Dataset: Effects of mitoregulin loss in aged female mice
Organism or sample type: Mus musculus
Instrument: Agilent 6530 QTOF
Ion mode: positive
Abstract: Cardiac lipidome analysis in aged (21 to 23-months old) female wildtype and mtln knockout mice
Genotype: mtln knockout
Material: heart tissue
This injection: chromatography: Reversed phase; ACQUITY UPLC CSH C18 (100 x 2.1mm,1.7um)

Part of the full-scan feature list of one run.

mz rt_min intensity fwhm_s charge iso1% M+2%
796.049 9.50 5.0e3 6 2 104 -
783.588 9.50 4.5e3 19 - - -
607.470 9.50 3.4e3 4 1 43 -
1159.999 9.50 3.3e3 4 1 89 -
646.595 9.50 1.9e3 4 - - -
591.496 9.51 1.3e4 5 1 40 11
586.540 9.51 7.9e3 6 1 42 15
1404.167 9.51 4.5e3 4 1 91 48
833.598 9.51 2.5e3 14 - - -
531.036 9.51 2.2e3 6 3 110 -
864.643 9.51 1.9e3 6 1 64 -
1186.016 9.52 1.3e4 4 1 74 33
756.589 9.52 9.1e3 7 1 46 -
892.676 9.52 2.9e3 9 1 71 -
778.578 9.52 2.5e3 11 - - -
1148.608 9.52 2.4e3 6 1 58 -
1226.737 9.54 1.9e4 6 1 99 64
1198.705 9.54 4.3e3 7 1 85 66
508.510 9.54 2.2e3 6 1 45 -
678.567 9.54 2.0e3 8 1 42 -
432.247 9.54 1.9e3 30 - - -
633.486 9.55 1.9e4 6 1 43 17
415.212 9.55 5.0e3 9 - - -
1212.033 9.56 2.9e4 6 1 90 39
595.531 9.56 3.2e3 6 - - -
1262.048 9.57 1.5e4 6 1 88 -
151.096 9.57 4.8e3 200 - - -
682.636 9.57 4.6e3 6 - - -
866.663 9.57 3.2e3 9 1 61 -
577.522 9.57 2.6e3 8 1 46 -
596.535 9.57 2.0e3 6 - - -
1312.065 9.58 5.2e3 5 1 89 46
694.626 9.58 2.6e3 8 1 42 -
746.657 9.58 2.2e3 7 - - -
385.298 9.60 1.3e4 6 2 51 -
690.601 9.60 7.4e3 6 1 49 12
386.299 9.60 5.4e3 6 2 48 -
732.646 9.60 4.8e3 6 1 62 -
744.648 9.60 3.5e3 6 1 63 -
704.590 9.60 3.2e3 7 1 50 -
